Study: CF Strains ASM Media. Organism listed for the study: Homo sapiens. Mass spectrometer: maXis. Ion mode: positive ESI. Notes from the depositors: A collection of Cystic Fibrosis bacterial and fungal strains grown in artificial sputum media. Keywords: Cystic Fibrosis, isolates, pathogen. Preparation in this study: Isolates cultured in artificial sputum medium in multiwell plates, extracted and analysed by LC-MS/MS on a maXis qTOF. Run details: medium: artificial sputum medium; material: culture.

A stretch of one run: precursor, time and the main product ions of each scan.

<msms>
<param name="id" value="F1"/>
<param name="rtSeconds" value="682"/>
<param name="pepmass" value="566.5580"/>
<data>
  <ion Mz="107.086" ab="13"/>
  <ion Mz="109.026" ab="13"/>
  <ion Mz="123.096" ab="17"/>
  <ion Mz="137.136" ab="12"/>
  <ion Mz="143.024" ab="17"/>
  <ion Mz="153.166" ab="12"/>
  <ion Mz="211.038" ab="13"/>
  <ion Mz="227.967" ab="14"/>
  <ion Mz="251.102" ab="14"/>
  <ion Mz="252.266" ab="14"/>
  <ion Mz="264.268" ab="100"/>
  <ion Mz="265.270" ab="17"/>
  <ion Mz="280.764" ab="14"/>
  <ion Mz="281.294" ab="21"/>
  <ion Mz="282.279" ab="92"/>
  <ion Mz="283.299" ab="15"/>
  <ion Mz="285.276" ab="15"/>
  <ion Mz="299.306" ab="20"/>
  <ion Mz="310.311" ab="47"/>
  <ion Mz="311.316" ab="29"/>
  <ion Mz="363.009" ab="14"/>
  <ion Mz="372.163" ab="15"/>
</data>
</msms>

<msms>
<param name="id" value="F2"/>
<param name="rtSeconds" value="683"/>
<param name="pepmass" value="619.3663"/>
<data>
  <ion Mz="98.108" ab="17"/>
  <ion Mz="145.965" ab="15"/>
  <ion Mz="149.950" ab="25"/>
  <ion Mz="169.900" ab="14"/>
  <ion Mz="187.048" ab="13"/>
  <ion Mz="191.145" ab="13"/>
  <ion Mz="262.252" ab="24"/>
  <ion Mz="264.270" ab="25"/>
  <ion Mz="292.917" ab="14"/>
  <ion Mz="308.957" ab="15"/>
  <ion Mz="327.965" ab="17"/>
  <ion Mz="368.329" ab="14"/>
  <ion Mz="453.123" ab="13"/>
  <ion Mz="455.983" ab="18"/>
  <ion Mz="476.006" ab="14"/>
  <ion Mz="477.985" ab="14"/>
  <ion Mz="489.558" ab="14"/>
  <ion Mz="536.539" ab="14"/>
  <ion Mz="540.004" ab="100"/>
  <ion Mz="617.404" ab="16"/>
  <ion Mz="617.480" ab="14"/>
  <ion Mz="619.366" ab="64"/>
</data>
</msms>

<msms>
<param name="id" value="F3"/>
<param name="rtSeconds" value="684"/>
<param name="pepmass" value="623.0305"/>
<data>
  <ion Mz="97.104" ab="17"/>
  <ion Mz="212.913" ab="16"/>
  <ion Mz="262.249" ab="38"/>
  <ion Mz="336.940" ab="15"/>
  <ion Mz="341.366" ab="16"/>
  <ion Mz="350.948" ab="16"/>
  <ion Mz="391.823" ab="15"/>
  <ion Mz="393.964" ab="21"/>
  <ion Mz="413.977" ab="28"/>
  <ion Mz="415.990" ab="25"/>
  <ion Mz="455.368" ab="17"/>
  <ion Mz="455.975" ab="20"/>
  <ion Mz="488.173" ab="15"/>
  <ion Mz="495.009" ab="15"/>
  <ion Mz="495.996" ab="19"/>
  <ion Mz="533.311" ab="15"/>
  <ion Mz="539.999" ab="100"/>
  <ion Mz="558.010" ab="36"/>
  <ion Mz="560.001" ab="15"/>
  <ion Mz="619.364" ab="25"/>
  <ion Mz="620.375" ab="15"/>
  <ion Mz="623.030" ab="59"/>
</data>
</msms>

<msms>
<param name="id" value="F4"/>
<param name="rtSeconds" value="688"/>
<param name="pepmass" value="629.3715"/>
<data>
  <ion Mz="109.098" ab="12"/>
  <ion Mz="171.136" ab="9"/>
  <ion Mz="182.895" ab="10"/>
  <ion Mz="206.129" ab="10"/>
  <ion Mz="215.176" ab="9"/>
  <ion Mz="218.105" ab="12"/>
  <ion Mz="263.253" ab="11"/>
  <ion Mz="285.008" ab="10"/>
  <ion Mz="297.278" ab="13"/>
  <ion Mz="303.025" ab="9"/>
  <ion Mz="308.807" ab="11"/>
  <ion Mz="313.193" ab="12"/>
  <ion Mz="313.281" ab="14"/>
  <ion Mz="321.237" ab="10"/>
  <ion Mz="329.967" ab="10"/>
  <ion Mz="337.952" ab="12"/>
  <ion Mz="355.076" ab="9"/>
  <ion Mz="453.403" ab="10"/>
  <ion Mz="455.335" ab="9"/>
  <ion Mz="570.327" ab="11"/>
  <ion Mz="627.564" ab="10"/>
  <ion Mz="629.370" ab="100"/>
</data>
</msms>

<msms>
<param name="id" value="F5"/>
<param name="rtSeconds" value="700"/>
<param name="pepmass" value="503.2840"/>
<data>
  <ion Mz="154.026" ab="11"/>
  <ion Mz="195.094" ab="9"/>
  <ion Mz="198.913" ab="9"/>
  <ion Mz="227.199" ab="7"/>
  <ion Mz="255.150" ab="14"/>
  <ion Mz="256.260" ab="11"/>
  <ion Mz="268.166" ab="10"/>
  <ion Mz="283.259" ab="8"/>
  <ion Mz="343.118" ab="8"/>
  <ion Mz="381.296" ab="7"/>
  <ion Mz="383.119" ab="12"/>
  <ion Mz="399.237" ab="8"/>
  <ion Mz="413.127" ab="7"/>
  <ion Mz="415.283" ab="11"/>
  <ion Mz="437.280" ab="11"/>
  <ion Mz="444.144" ab="10"/>
  <ion Mz="456.377" ab="8"/>
  <ion Mz="457.283" ab="14"/>
  <ion Mz="463.415" ab="16"/>
  <ion Mz="501.334" ab="13"/>
  <ion Mz="501.410" ab="7"/>
  <ion Mz="503.285" ab="100"/>
</data>
</msms>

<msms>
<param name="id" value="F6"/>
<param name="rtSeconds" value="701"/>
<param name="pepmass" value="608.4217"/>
<data>
  <ion Mz="119.956" ab="6"/>
  <ion Mz="135.023" ab="5"/>
  <ion Mz="138.048" ab="6"/>
  <ion Mz="169.122" ab="5"/>
  <ion Mz="181.948" ab="5"/>
  <ion Mz="264.277" ab="5"/>
  <ion Mz="265.270" ab="6"/>
  <ion Mz="268.303" ab="5"/>
  <ion Mz="280.262" ab="6"/>
  <ion Mz="284.270" ab="6"/>
  <ion Mz="310.314" ab="7"/>
  <ion Mz="324.266" ab="5"/>
  <ion Mz="339.193" ab="7"/>
  <ion Mz="340.347" ab="7"/>
  <ion Mz="348.414" ab="6"/>
  <ion Mz="371.163" ab="7"/>
  <ion Mz="447.351" ab="5"/>
  <ion Mz="508.472" ab="5"/>
  <ion Mz="547.007" ab="6"/>
  <ion Mz="562.415" ab="5"/>
  <ion Mz="605.433" ab="7"/>
  <ion Mz="608.424" ab="100"/>
</data>
</msms>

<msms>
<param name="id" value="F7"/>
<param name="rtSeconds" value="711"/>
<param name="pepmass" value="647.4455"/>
<data>
  <ion Mz="91.053" ab="12"/>
  <ion Mz="111.080" ab="13"/>
  <ion Mz="115.090" ab="15"/>
  <ion Mz="175.128" ab="16"/>
  <ion Mz="242.282" ab="16"/>
  <ion Mz="264.268" ab="15"/>
  <ion Mz="292.306" ab="14"/>
  <ion Mz="349.279" ab="12"/>
  <ion Mz="409.019" ab="12"/>
  <ion Mz="535.336" ab="35"/>
  <ion Mz="536.336" ab="17"/>
  <ion Mz="558.550" ab="13"/>
  <ion Mz="576.496" ab="25"/>
  <ion Mz="577.504" ab="22"/>
  <ion Mz="592.404" ab="19"/>
  <ion Mz="608.421" ab="100"/>
  <ion Mz="608.542" ab="13"/>
  <ion Mz="609.421" ab="31"/>
  <ion Mz="644.393" ab="14"/>
  <ion Mz="644.543" ab="20"/>
  <ion Mz="645.423" ab="15"/>
  <ion Mz="647.443" ab="32"/>
</data>
</msms>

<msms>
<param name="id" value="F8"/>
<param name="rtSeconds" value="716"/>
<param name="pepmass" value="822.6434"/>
<data>
  <ion Mz="146.979" ab="9"/>
  <ion Mz="184.075" ab="13"/>
  <ion Mz="185.075" ab="10"/>
  <ion Mz="203.129" ab="11"/>
  <ion Mz="265.276" ab="11"/>
  <ion Mz="305.982" ab="9"/>
  <ion Mz="336.274" ab="10"/>
  <ion Mz="339.174" ab="17"/>
  <ion Mz="417.241" ab="10"/>
  <ion Mz="419.999" ab="11"/>
  <ion Mz="449.308" ab="9"/>
  <ion Mz="621.349" ab="9"/>
  <ion Mz="630.634" ab="9"/>
  <ion Mz="646.624" ab="14"/>
  <ion Mz="661.576" ab="9"/>
  <ion Mz="760.160" ab="10"/>
  <ion Mz="760.478" ab="12"/>
  <ion Mz="773.542" ab="9"/>
  <ion Mz="797.599" ab="12"/>
  <ion Mz="815.728" ab="9"/>
  <ion Mz="819.690" ab="14"/>
  <ion Mz="822.644" ab="100"/>
</data>
</msms>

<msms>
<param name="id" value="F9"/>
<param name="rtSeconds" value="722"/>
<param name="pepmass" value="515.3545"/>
<data>
  <ion Mz="63.884" ab="14"/>
  <ion Mz="128.054" ab="13"/>
  <ion Mz="148.118" ab="10"/>
  <ion Mz="178.126" ab="10"/>
  <ion Mz="180.137" ab="11"/>
  <ion Mz="219.190" ab="11"/>
  <ion Mz="225.112" ab="11"/>
  <ion Mz="283.981" ab="13"/>
  <ion Mz="318.996" ab="14"/>
  <ion Mz="343.223" ab="10"/>
  <ion Mz="354.802" ab="10"/>
  <ion Mz="373.191" ab="12"/>
  <ion Mz="377.230" ab="11"/>
  <ion Mz="399.327" ab="11"/>
  <ion Mz="429.321" ab="10"/>
  <ion Mz="430.471" ab="11"/>
  <ion Mz="457.327" ab="13"/>
  <ion Mz="466.379" ab="10"/>
  <ion Mz="470.315" ab="11"/>
  <ion Mz="512.497" ab="20"/>
  <ion Mz="513.246" ab="12"/>
  <ion Mz="515.354" ab="100"/>
</data>
</msms>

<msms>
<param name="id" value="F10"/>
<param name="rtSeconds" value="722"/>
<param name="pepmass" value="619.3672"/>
<data>
  <ion Mz="97.063" ab="23"/>
  <ion Mz="129.860" ab="19"/>
  <ion Mz="164.964" ab="22"/>
  <ion Mz="165.128" ab="25"/>
  <ion Mz="248.980" ab="21"/>
  <ion Mz="280.257" ab="24"/>
  <ion Mz="311.949" ab="22"/>
  <ion Mz="340.346" ab="24"/>
  <ion Mz="414.294" ab="23"/>
  <ion Mz="427.190" ab="20"/>
  <ion Mz="434.974" ab="20"/>
  <ion Mz="455.975" ab="20"/>
  <ion Mz="477.991" ab="24"/>
  <ion Mz="540.000" ab="28"/>
  <ion Mz="540.096" ab="22"/>
  <ion Mz="546.462" ab="21"/>
  <ion Mz="573.359" ab="38"/>
  <ion Mz="574.356" ab="22"/>
  <ion Mz="576.416" ab="20"/>
  <ion Mz="616.566" ab="24"/>
  <ion Mz="617.552" ab="25"/>
  <ion Mz="619.367" ab="100"/>
</data>
</msms>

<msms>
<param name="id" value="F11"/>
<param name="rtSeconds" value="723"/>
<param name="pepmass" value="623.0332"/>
<data>
  <ion Mz="145.999" ab="23"/>
  <ion Mz="178.902" ab="23"/>
  <ion Mz="199.171" ab="26"/>
  <ion Mz="227.927" ab="23"/>
  <ion Mz="248.968" ab="23"/>
  <ion Mz="264.264" ab="23"/>
  <ion Mz="309.343" ab="27"/>
  <ion Mz="329.957" ab="25"/>
  <ion Mz="371.251" ab="31"/>
  <ion Mz="455.981" ab="29"/>
  <ion Mz="475.988" ab="31"/>
  <ion Mz="476.349" ab="27"/>
  <ion Mz="478.008" ab="28"/>
  <ion Mz="540.004" ab="62"/>
  <ion Mz="541.005" ab="28"/>
  <ion Mz="558.013" ab="35"/>
  <ion Mz="602.018" ab="24"/>
  <ion Mz="620.373" ab="53"/>
  <ion Mz="620.625" ab="29"/>
  <ion Mz="621.374" ab="38"/>
  <ion Mz="621.455" ab="25"/>
  <ion Mz="623.031" ab="100"/>
</data>
</msms>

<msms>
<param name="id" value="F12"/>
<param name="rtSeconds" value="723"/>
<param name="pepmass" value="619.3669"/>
<data>
  <ion Mz="145.098" ab="17"/>
  <ion Mz="212.129" ab="17"/>
  <ion Mz="242.855" ab="18"/>
  <ion Mz="323.987" ab="18"/>
  <ion Mz="347.209" ab="15"/>
  <ion Mz="349.164" ab="16"/>
  <ion Mz="353.957" ab="15"/>
  <ion Mz="374.029" ab="15"/>
  <ion Mz="404.077" ab="21"/>
  <ion Mz="444.378" ab="14"/>
  <ion Mz="455.977" ab="27"/>
  <ion Mz="475.993" ab="19"/>
  <ion Mz="477.989" ab="25"/>
  <ion Mz="490.303" ab="20"/>
  <ion Mz="517.448" ab="17"/>
  <ion Mz="540.004" ab="58"/>
  <ion Mz="558.020" ab="17"/>
  <ion Mz="582.878" ab="19"/>
  <ion Mz="597.384" ab="16"/>
  <ion Mz="617.376" ab="29"/>
  <ion Mz="617.414" ab="20"/>
  <ion Mz="619.371" ab="100"/>
</data>
</msms>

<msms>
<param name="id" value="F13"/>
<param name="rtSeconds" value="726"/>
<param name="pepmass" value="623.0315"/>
<data>
  <ion Mz="181.956" ab="18"/>
  <ion Mz="206.900" ab="16"/>
  <ion Mz="264.263" ab="17"/>
  <ion Mz="265.143" ab="15"/>
  <ion Mz="265.274" ab="19"/>
  <ion Mz="268.983" ab="19"/>
  <ion Mz="287.958" ab="15"/>
  <ion Mz="340.357" ab="21"/>
  <ion Mz="343.253" ab="15"/>
  <ion Mz="353.964" ab="18"/>
  <ion Mz="395.964" ab="15"/>
  <ion Mz="413.967" ab="27"/>
  <ion Mz="436.983" ab="21"/>
  <ion Mz="496.000" ab="19"/>
  <ion Mz="540.009" ab="40"/>
  <ion Mz="544.851" ab="20"/>
  <ion Mz="558.007" ab="15"/>
  <ion Mz="620.380" ab="23"/>
  <ion Mz="620.951" ab="16"/>
  <ion Mz="621.365" ab="23"/>
  <ion Mz="621.481" ab="24"/>
  <ion Mz="623.027" ab="100"/>
</data>
</msms>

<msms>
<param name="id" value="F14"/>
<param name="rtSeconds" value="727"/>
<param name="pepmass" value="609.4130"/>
<data>
  <ion Mz="87.044" ab="15"/>
  <ion Mz="117.086" ab="12"/>
  <ion Mz="119.084" ab="9"/>
  <ion Mz="135.125" ab="17"/>
  <ion Mz="175.132" ab="16"/>
  <ion Mz="216.922" ab="13"/>
  <ion Mz="217.920" ab="10"/>
  <ion Mz="223.059" ab="12"/>
  <ion Mz="301.785" ab="10"/>
  <ion Mz="304.755" ab="12"/>
  <ion Mz="357.142" ab="13"/>
  <ion Mz="376.964" ab="14"/>
  <ion Mz="416.076" ab="10"/>
  <ion Mz="463.738" ab="12"/>
  <ion Mz="541.145" ab="10"/>
  <ion Mz="590.967" ab="10"/>
  <ion Mz="596.843" ab="11"/>
  <ion Mz="606.437" ab="13"/>
  <ion Mz="606.591" ab="13"/>
  <ion Mz="607.327" ab="14"/>
  <ion Mz="607.362" ab="11"/>
  <ion Mz="609.415" ab="100"/>
</data>
</msms>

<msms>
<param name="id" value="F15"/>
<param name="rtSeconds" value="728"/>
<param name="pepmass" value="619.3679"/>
<data>
  <ion Mz="103.009" ab="20"/>
  <ion Mz="158.964" ab="21"/>
  <ion Mz="203.030" ab="16"/>
  <ion Mz="265.275" ab="17"/>
  <ion Mz="269.935" ab="17"/>
  <ion Mz="289.210" ab="15"/>
  <ion Mz="289.930" ab="15"/>
  <ion Mz="390.251" ab="22"/>
  <ion Mz="391.974" ab="19"/>
  <ion Mz="393.977" ab="15"/>
  <ion Mz="458.002" ab="15"/>
  <ion Mz="473.493" ab="17"/>
  <ion Mz="477.993" ab="27"/>
  <ion Mz="478.054" ab="18"/>
  <ion Mz="522.555" ab="17"/>
  <ion Mz="540.001" ab="26"/>
  <ion Mz="558.015" ab="38"/>
  <ion Mz="559.503" ab="16"/>
  <ion Mz="573.370" ab="21"/>
  <ion Mz="583.452" ab="16"/>
  <ion Mz="602.104" ab="16"/>
  <ion Mz="619.370" ab="100"/>
</data>
</msms>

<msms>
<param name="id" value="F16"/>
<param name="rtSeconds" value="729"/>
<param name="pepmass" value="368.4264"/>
<data>
  <ion Mz="83.088" ab="9"/>
  <ion Mz="95.087" ab="7"/>
  <ion Mz="105.069" ab="8"/>
  <ion Mz="109.107" ab="12"/>
  <ion Mz="130.064" ab="8"/>
  <ion Mz="131.105" ab="7"/>
  <ion Mz="135.116" ab="10"/>
  <ion Mz="165.078" ab="8"/>
  <ion Mz="170.038" ab="9"/>
  <ion Mz="170.194" ab="7"/>
  <ion Mz="175.075" ab="7"/>
  <ion Mz="203.178" ab="7"/>
  <ion Mz="231.081" ab="5"/>
  <ion Mz="283.098" ab="8"/>
  <ion Mz="310.214" ab="7"/>
  <ion Mz="324.317" ab="16"/>
  <ion Mz="324.355" ab="9"/>
  <ion Mz="325.318" ab="6"/>
  <ion Mz="331.689" ab="6"/>
  <ion Mz="349.316" ab="8"/>
  <ion Mz="368.429" ab="100"/>
</data>
</msms>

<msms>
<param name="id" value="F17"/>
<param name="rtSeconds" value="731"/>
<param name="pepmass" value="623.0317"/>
<data>
  <ion Mz="87.042" ab="52"/>
  <ion Mz="167.937" ab="56"/>
  <ion Mz="227.957" ab="58"/>
  <ion Mz="233.750" ab="59"/>
  <ion Mz="246.137" ab="52"/>
  <ion Mz="248.917" ab="52"/>
  <ion Mz="283.284" ab="49"/>
  <ion Mz="292.924" ab="46"/>
  <ion Mz="309.965" ab="58"/>
  <ion Mz="324.910" ab="65"/>
  <ion Mz="329.950" ab="50"/>
  <ion Mz="351.015" ab="52"/>
  <ion Mz="352.022" ab="53"/>
  <ion Mz="355.079" ab="55"/>
  <ion Mz="393.964" ab="51"/>
  <ion Mz="418.256" ab="50"/>
  <ion Mz="540.003" ab="71"/>
  <ion Mz="558.017" ab="67"/>
  <ion Mz="619.385" ab="65"/>
  <ion Mz="620.360" ab="99"/>
  <ion Mz="620.591" ab="75"/>
  <ion Mz="623.027" ab="100"/>
</data>
</msms>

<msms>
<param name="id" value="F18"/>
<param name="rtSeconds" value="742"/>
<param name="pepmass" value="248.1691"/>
<data>
  <ion Mz="79.961" ab="13"/>
  <ion Mz="117.060" ab="9"/>
  <ion Mz="118.067" ab="17"/>
  <ion Mz="119.075" ab="7"/>
  <ion Mz="124.086" ab="8"/>
  <ion Mz="134.059" ab="9"/>
  <ion Mz="146.058" ab="24"/>
  <ion Mz="147.068" ab="22"/>
  <ion Mz="148.075" ab="16"/>
  <ion Mz="148.090" ab="7"/>
  <ion Mz="160.116" ab="7"/>
  <ion Mz="174.045" ab="4"/>
  <ion Mz="175.063" ab="100"/>
  <ion Mz="176.069" ab="9"/>
  <ion Mz="188.069" ab="7"/>
  <ion Mz="189.074" ab="7"/>
  <ion Mz="193.080" ab="4"/>
  <ion Mz="200.100" ab="8"/>
  <ion Mz="246.149" ab="30"/>
</data>
</msms>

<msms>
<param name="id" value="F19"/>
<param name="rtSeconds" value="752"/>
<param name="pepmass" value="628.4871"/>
<data>
  <ion Mz="133.083" ab="6"/>
  <ion Mz="137.110" ab="5"/>
  <ion Mz="174.972" ab="6"/>
  <ion Mz="186.122" ab="6"/>
  <ion Mz="200.120" ab="7"/>
  <ion Mz="207.143" ab="7"/>
  <ion Mz="217.085" ab="6"/>
  <ion Mz="264.269" ab="9"/>
  <ion Mz="265.276" ab="6"/>
  <ion Mz="299.056" ab="5"/>
  <ion Mz="326.330" ab="6"/>
  <ion Mz="354.982" ab="6"/>
  <ion Mz="355.066" ab="5"/>
  <ion Mz="532.688" ab="7"/>
  <ion Mz="560.499" ab="100"/>
  <ion Mz="561.506" ab="35"/>
  <ion Mz="562.510" ab="8"/>
  <ion Mz="580.963" ab="6"/>
  <ion Mz="619.377" ab="8"/>
  <ion Mz="620.401" ab="6"/>
  <ion Mz="621.461" ab="6"/>
  <ion Mz="622.026" ab="19"/>
</data>
</msms>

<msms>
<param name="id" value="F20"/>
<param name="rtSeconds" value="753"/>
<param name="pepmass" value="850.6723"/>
<data>
  <ion Mz="87.045" ab="26"/>
  <ion Mz="90.975" ab="11"/>
  <ion Mz="209.916" ab="13"/>
  <ion Mz="216.918" ab="10"/>
  <ion Mz="227.957" ab="13"/>
  <ion Mz="242.282" ab="10"/>
  <ion Mz="243.946" ab="11"/>
  <ion Mz="254.160" ab="12"/>
  <ion Mz="259.285" ab="11"/>
  <ion Mz="274.145" ab="10"/>
  <ion Mz="311.131" ab="11"/>
  <ion Mz="314.891" ab="13"/>
  <ion Mz="388.247" ab="11"/>
  <ion Mz="535.633" ab="12"/>
  <ion Mz="560.496" ab="17"/>
  <ion Mz="563.154" ab="12"/>
  <ion Mz="641.109" ab="10"/>
  <ion Mz="645.506" ab="11"/>
  <ion Mz="721.450" ab="10"/>
  <ion Mz="725.556" ab="12"/>
  <ion Mz="780.542" ab="14"/>
  <ion Mz="850.673" ab="100"/>
</data>
</msms>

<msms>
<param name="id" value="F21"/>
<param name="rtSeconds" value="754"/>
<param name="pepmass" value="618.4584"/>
<data>
  <ion Mz="80.947" ab="15"/>
  <ion Mz="115.077" ab="15"/>
  <ion Mz="225.998" ab="20"/>
  <ion Mz="263.230" ab="15"/>
  <ion Mz="310.945" ab="15"/>
  <ion Mz="339.341" ab="14"/>
  <ion Mz="370.231" ab="18"/>
  <ion Mz="410.164" ab="17"/>
  <ion Mz="413.969" ab="16"/>
  <ion Mz="415.978" ab="17"/>
  <ion Mz="477.982" ab="20"/>
  <ion Mz="540.010" ab="36"/>
  <ion Mz="560.497" ab="100"/>
  <ion Mz="561.505" ab="45"/>
  <ion Mz="562.500" ab="15"/>
  <ion Mz="573.357" ab="15"/>
  <ion Mz="579.597" ab="15"/>
  <ion Mz="585.407" ab="17"/>
  <ion Mz="615.360" ab="15"/>
  <ion Mz="615.584" ab="30"/>
  <ion Mz="616.070" ab="17"/>
  <ion Mz="616.672" ab="15"/>
</data>
</msms>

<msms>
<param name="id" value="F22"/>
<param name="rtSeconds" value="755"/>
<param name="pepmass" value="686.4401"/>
<data>
  <ion Mz="121.084" ab="13"/>
  <ion Mz="133.085" ab="12"/>
  <ion Mz="239.059" ab="11"/>
  <ion Mz="241.070" ab="11"/>
  <ion Mz="256.141" ab="11"/>
  <ion Mz="264.266" ab="12"/>
  <ion Mz="265.165" ab="11"/>
  <ion Mz="275.037" ab="12"/>
  <ion Mz="325.196" ab="11"/>
  <ion Mz="354.337" ab="15"/>
  <ion Mz="366.877" ab="12"/>
  <ion Mz="459.292" ab="12"/>
  <ion Mz="467.383" ab="14"/>
  <ion Mz="550.455" ab="12"/>
  <ion Mz="560.498" ab="100"/>
  <ion Mz="561.507" ab="48"/>
  <ion Mz="564.550" ab="11"/>
  <ion Mz="643.420" ab="10"/>
  <ion Mz="645.984" ab="10"/>
  <ion Mz="682.723" ab="12"/>
  <ion Mz="684.438" ab="11"/>
  <ion Mz="686.446" ab="11"/>
</data>
</msms>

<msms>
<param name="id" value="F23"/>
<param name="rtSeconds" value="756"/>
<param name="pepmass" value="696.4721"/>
<data>
  <ion Mz="87.043" ab="9"/>
  <ion Mz="88.052" ab="12"/>
  <ion Mz="107.963" ab="8"/>
  <ion Mz="149.128" ab="10"/>
  <ion Mz="175.140" ab="9"/>
  <ion Mz="200.120" ab="10"/>
  <ion Mz="276.205" ab="9"/>
  <ion Mz="296.328" ab="10"/>
  <ion Mz="341.204" ab="12"/>
  <ion Mz="358.951" ab="10"/>
  <ion Mz="359.211" ab="11"/>
  <ion Mz="369.226" ab="9"/>
  <ion Mz="417.239" ab="9"/>
  <ion Mz="550.991" ab="8"/>
  <ion Mz="560.495" ab="100"/>
  <ion Mz="561.505" ab="33"/>
  <ion Mz="562.511" ab="18"/>
  <ion Mz="629.593" ab="11"/>
  <ion Mz="689.914" ab="9"/>
  <ion Mz="694.111" ab="12"/>
  <ion Mz="694.447" ab="10"/>
  <ion Mz="694.631" ab="10"/>
</data>
</msms>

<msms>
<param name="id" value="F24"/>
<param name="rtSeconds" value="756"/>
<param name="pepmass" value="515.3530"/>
<data>
  <ion Mz="85.031" ab="15"/>
  <ion Mz="101.069" ab="9"/>
  <ion Mz="184.901" ab="11"/>
  <ion Mz="252.261" ab="8"/>
  <ion Mz="256.306" ab="11"/>
  <ion Mz="284.255" ab="11"/>
  <ion Mz="287.825" ab="10"/>
  <ion Mz="288.200" ab="10"/>
  <ion Mz="299.107" ab="10"/>
  <ion Mz="317.286" ab="10"/>
  <ion Mz="336.800" ab="12"/>
  <ion Mz="337.805" ab="9"/>
  <ion Mz="379.789" ab="10"/>
  <ion Mz="408.776" ab="8"/>
  <ion Mz="411.264" ab="12"/>
  <ion Mz="469.308" ab="13"/>
  <ion Mz="470.349" ab="10"/>
  <ion Mz="499.566" ab="9"/>
  <ion Mz="512.403" ab="10"/>
  <ion Mz="512.583" ab="9"/>
  <ion Mz="513.402" ab="9"/>
  <ion Mz="515.351" ab="100"/>
</data>
</msms>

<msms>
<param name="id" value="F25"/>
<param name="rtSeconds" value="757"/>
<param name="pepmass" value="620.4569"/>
<data>
  <ion Mz="164.959" ab="14"/>
  <ion Mz="167.937" ab="15"/>
  <ion Mz="184.896" ab="18"/>
  <ion Mz="286.990" ab="16"/>
  <ion Mz="289.943" ab="13"/>
  <ion Mz="311.177" ab="17"/>
  <ion Mz="331.954" ab="14"/>
  <ion Mz="370.959" ab="17"/>
  <ion Mz="415.974" ab="13"/>
  <ion Mz="457.322" ab="16"/>
  <ion Mz="477.986" ab="35"/>
  <ion Mz="530.827" ab="13"/>
  <ion Mz="534.185" ab="18"/>
  <ion Mz="540.008" ab="31"/>
  <ion Mz="558.016" ab="30"/>
  <ion Mz="559.022" ab="15"/>
  <ion Mz="560.499" ab="100"/>
  <ion Mz="561.503" ab="25"/>
  <ion Mz="573.377" ab="14"/>
  <ion Mz="617.588" ab="17"/>
  <ion Mz="617.908" ab="13"/>
  <ion Mz="618.609" ab="24"/>
</data>
</msms>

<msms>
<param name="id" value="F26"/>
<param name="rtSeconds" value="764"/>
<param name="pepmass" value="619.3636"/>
<data>
  <ion Mz="99.997" ab="18"/>
  <ion Mz="145.011" ab="17"/>
  <ion Mz="156.142" ab="23"/>
  <ion Mz="252.963" ab="20"/>
  <ion Mz="257.140" ab="16"/>
  <ion Mz="291.948" ab="16"/>
  <ion Mz="303.087" ab="15"/>
  <ion Mz="310.027" ab="18"/>
  <ion Mz="310.300" ab="18"/>
  <ion Mz="347.960" ab="15"/>
  <ion Mz="411.144" ab="18"/>
  <ion Mz="475.991" ab="26"/>
  <ion Mz="477.981" ab="21"/>
  <ion Mz="496.003" ab="29"/>
  <ion Mz="537.391" ab="19"/>
  <ion Mz="540.004" ab="63"/>
  <ion Mz="540.076" ab="15"/>
  <ion Mz="560.515" ab="28"/>
  <ion Mz="573.349" ab="18"/>
  <ion Mz="601.620" ab="17"/>
  <ion Mz="616.618" ab="15"/>
  <ion Mz="619.370" ab="100"/>
</data>
</msms>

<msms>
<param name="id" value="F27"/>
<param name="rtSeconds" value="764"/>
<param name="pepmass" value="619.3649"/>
<data>
  <ion Mz="121.068" ab="26"/>
  <ion Mz="172.838" ab="26"/>
  <ion Mz="186.961" ab="21"/>
  <ion Mz="207.985" ab="18"/>
  <ion Mz="220.976" ab="18"/>
  <ion Mz="233.024" ab="19"/>
  <ion Mz="240.959" ab="18"/>
  <ion Mz="310.994" ab="19"/>
  <ion Mz="409.323" ab="19"/>
  <ion Mz="410.156" ab="17"/>
  <ion Mz="413.972" ab="18"/>
  <ion Mz="414.961" ab="28"/>
  <ion Mz="455.994" ab="18"/>
  <ion Mz="477.985" ab="17"/>
  <ion Mz="487.331" ab="21"/>
  <ion Mz="537.386" ab="18"/>
  <ion Mz="540.007" ab="22"/>
  <ion Mz="557.642" ab="18"/>
  <ion Mz="560.511" ab="23"/>
  <ion Mz="573.357" ab="61"/>
  <ion Mz="616.582" ab="26"/>
  <ion Mz="619.363" ab="100"/>
</data>
</msms>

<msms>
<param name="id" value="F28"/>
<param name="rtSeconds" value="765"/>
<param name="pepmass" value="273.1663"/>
<data>
  <ion Mz="97.086" ab="11"/>
  <ion Mz="130.068" ab="9"/>
  <ion Mz="146.061" ab="22"/>
  <ion Mz="146.980" ab="8"/>
  <ion Mz="147.069" ab="29"/>
  <ion Mz="148.074" ab="11"/>
  <ion Mz="148.091" ab="8"/>
  <ion Mz="172.076" ab="7"/>
  <ion Mz="174.052" ab="12"/>
  <ion Mz="175.061" ab="100"/>
  <ion Mz="176.069" ab="19"/>
  <ion Mz="178.232" ab="8"/>
  <ion Mz="186.054" ab="9"/>
  <ion Mz="188.070" ab="26"/>
  <ion Mz="189.077" ab="12"/>
  <ion Mz="200.066" ab="8"/>
  <ion Mz="200.142" ab="9"/>
  <ion Mz="202.090" ab="7"/>
  <ion Mz="203.103" ab="9"/>
  <ion Mz="214.084" ab="7"/>
  <ion Mz="230.138" ab="9"/>
  <ion Mz="256.256" ab="7"/>
</data>
</msms>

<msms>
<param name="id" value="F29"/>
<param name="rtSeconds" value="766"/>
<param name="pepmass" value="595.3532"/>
<data>
  <ion Mz="48.924" ab="9"/>
  <ion Mz="283.271" ab="10"/>
  <ion Mz="299.324" ab="12"/>
  <ion Mz="309.335" ab="34"/>
  <ion Mz="310.310" ab="100"/>
  <ion Mz="311.313" ab="26"/>
  <ion Mz="312.318" ab="14"/>
  <ion Mz="314.961" ab="14"/>
  <ion Mz="327.339" ab="11"/>
  <ion Mz="327.348" ab="23"/>
  <ion Mz="328.330" ab="12"/>
  <ion Mz="340.324" ab="13"/>
  <ion Mz="355.420" ab="13"/>
  <ion Mz="377.759" ab="10"/>
  <ion Mz="393.379" ab="11"/>
  <ion Mz="409.774" ab="10"/>
  <ion Mz="537.392" ab="61"/>
  <ion Mz="538.404" ab="23"/>
  <ion Mz="555.265" ab="15"/>
  <ion Mz="592.577" ab="12"/>
  <ion Mz="593.521" ab="12"/>
  <ion Mz="593.595" ab="9"/>
</data>
</msms>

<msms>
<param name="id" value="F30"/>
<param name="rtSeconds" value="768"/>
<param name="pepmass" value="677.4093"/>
<data>
  <ion Mz="115.076" ab="20"/>
  <ion Mz="121.095" ab="18"/>
  <ion Mz="177.161" ab="22"/>
  <ion Mz="233.179" ab="18"/>
  <ion Mz="264.263" ab="19"/>
  <ion Mz="280.298" ab="15"/>
  <ion Mz="301.198" ab="31"/>
  <ion Mz="349.264" ab="18"/>
  <ion Mz="435.265" ab="17"/>
  <ion Mz="459.187" ab="16"/>
  <ion Mz="495.264" ab="23"/>
  <ion Mz="496.269" ab="21"/>
  <ion Mz="496.303" ab="15"/>
  <ion Mz="537.393" ab="20"/>
  <ion Mz="551.226" ab="15"/>
  <ion Mz="551.332" ab="32"/>
  <ion Mz="552.333" ab="26"/>
  <ion Mz="591.659" ab="17"/>
  <ion Mz="607.393" ab="47"/>
  <ion Mz="671.495" ab="18"/>
  <ion Mz="673.500" ab="17"/>
  <ion Mz="677.404" ab="100"/>
</data>
</msms>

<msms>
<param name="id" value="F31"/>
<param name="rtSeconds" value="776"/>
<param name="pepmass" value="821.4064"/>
<data>
  <ion Mz="156.077" ab="14"/>
  <ion Mz="156.140" ab="24"/>
  <ion Mz="157.142" ab="11"/>
  <ion Mz="158.118" ab="11"/>
  <ion Mz="158.153" ab="15"/>
  <ion Mz="158.193" ab="17"/>
  <ion Mz="159.129" ab="12"/>
  <ion Mz="162.951" ab="11"/>
  <ion Mz="200.120" ab="12"/>
  <ion Mz="205.103" ab="14"/>
  <ion Mz="205.122" ab="15"/>
  <ion Mz="216.163" ab="14"/>
  <ion Mz="339.184" ab="12"/>
  <ion Mz="605.587" ab="12"/>
  <ion Mz="608.398" ab="13"/>
  <ion Mz="661.333" ab="12"/>
  <ion Mz="685.440" ab="100"/>
  <ion Mz="685.498" ab="14"/>
  <ion Mz="686.433" ab="58"/>
  <ion Mz="686.585" ab="15"/>
  <ion Mz="687.435" ab="21"/>
  <ion Mz="688.448" ab="16"/>
</data>
</msms>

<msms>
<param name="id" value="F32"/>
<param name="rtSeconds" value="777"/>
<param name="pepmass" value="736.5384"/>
<data>
  <ion Mz="122.081" ab="57"/>
  <ion Mz="145.090" ab="52"/>
  <ion Mz="164.015" ab="100"/>
  <ion Mz="174.145" ab="51"/>
  <ion Mz="202.155" ab="47"/>
  <ion Mz="227.136" ab="61"/>
  <ion Mz="233.176" ab="44"/>
  <ion Mz="242.291" ab="63"/>
  <ion Mz="255.156" ab="46"/>
  <ion Mz="267.270" ab="43"/>
  <ion Mz="291.218" ab="70"/>
  <ion Mz="312.166" ab="58"/>
  <ion Mz="348.257" ab="65"/>
  <ion Mz="391.261" ab="54"/>
  <ion Mz="537.380" ab="65"/>
  <ion Mz="552.323" ab="44"/>
  <ion Mz="593.351" ab="52"/>
  <ion Mz="607.399" ab="52"/>
  <ion Mz="633.491" ab="49"/>
  <ion Mz="651.453" ab="45"/>
  <ion Mz="663.454" ab="42"/>
  <ion Mz="677.394" ab="54"/>
</data>
</msms>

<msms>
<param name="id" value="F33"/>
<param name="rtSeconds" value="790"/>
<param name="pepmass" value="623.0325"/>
<data>
  <ion Mz="120.988" ab="24"/>
  <ion Mz="216.916" ab="69"/>
  <ion Mz="221.187" ab="27"/>
  <ion Mz="226.948" ab="53"/>
  <ion Mz="265.273" ab="30"/>
  <ion Mz="269.940" ab="26"/>
  <ion Mz="297.261" ab="25"/>
  <ion Mz="310.935" ab="27"/>
  <ion Mz="322.239" ab="25"/>
  <ion Mz="352.933" ab="25"/>
  <ion Mz="415.967" ab="25"/>
  <ion Mz="433.095" ab="26"/>
  <ion Mz="455.992" ab="27"/>
  <ion Mz="457.982" ab="26"/>
  <ion Mz="474.446" ab="23"/>
  <ion Mz="508.807" ab="29"/>
  <ion Mz="540.004" ab="100"/>
  <ion Mz="540.997" ab="28"/>
  <ion Mz="558.013" ab="34"/>
  <ion Mz="619.356" ab="41"/>
  <ion Mz="620.372" ab="29"/>
  <ion Mz="623.031" ab="43"/>
</data>
</msms>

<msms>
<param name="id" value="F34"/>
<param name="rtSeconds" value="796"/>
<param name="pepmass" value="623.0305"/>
<data>
  <ion Mz="124.119" ab="13"/>
  <ion Mz="245.937" ab="9"/>
  <ion Mz="274.926" ab="11"/>
  <ion Mz="292.927" ab="10"/>
  <ion Mz="311.945" ab="10"/>
  <ion Mz="330.017" ab="10"/>
  <ion Mz="352.944" ab="10"/>
  <ion Mz="393.973" ab="28"/>
  <ion Mz="411.970" ab="10"/>
  <ion Mz="413.973" ab="11"/>
  <ion Mz="415.972" ab="26"/>
  <ion Mz="435.982" ab="12"/>
  <ion Mz="455.987" ab="9"/>
  <ion Mz="457.977" ab="12"/>
  <ion Mz="475.987" ab="11"/>
  <ion Mz="477.988" ab="18"/>
  <ion Mz="478.996" ab="18"/>
  <ion Mz="495.999" ab="9"/>
  <ion Mz="540.003" ab="61"/>
  <ion Mz="540.985" ab="9"/>
  <ion Mz="558.012" ab="28"/>
  <ion Mz="623.031" ab="100"/>
</data>
</msms>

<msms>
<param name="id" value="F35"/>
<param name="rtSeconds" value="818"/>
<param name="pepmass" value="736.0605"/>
<data>
  <ion Mz="115.039" ab="12"/>
  <ion Mz="131.000" ab="27"/>
  <ion Mz="136.081" ab="11"/>
  <ion Mz="141.067" ab="10"/>
  <ion Mz="167.029" ab="14"/>
  <ion Mz="387.174" ab="11"/>
  <ion Mz="413.258" ab="13"/>
  <ion Mz="425.208" ab="11"/>
  <ion Mz="518.108" ab="12"/>
  <ion Mz="520.912" ab="14"/>
  <ion Mz="534.469" ab="14"/>
  <ion Mz="537.272" ab="15"/>
  <ion Mz="562.870" ab="15"/>
  <ion Mz="565.793" ab="11"/>
  <ion Mz="574.803" ab="13"/>
  <ion Mz="575.828" ab="12"/>
  <ion Mz="586.866" ab="12"/>
  <ion Mz="593.841" ab="14"/>
  <ion Mz="622.048" ab="11"/>
  <ion Mz="644.012" ab="100"/>
  <ion Mz="645.015" ab="18"/>
  <ion Mz="646.007" ab="11"/>
</data>
</msms>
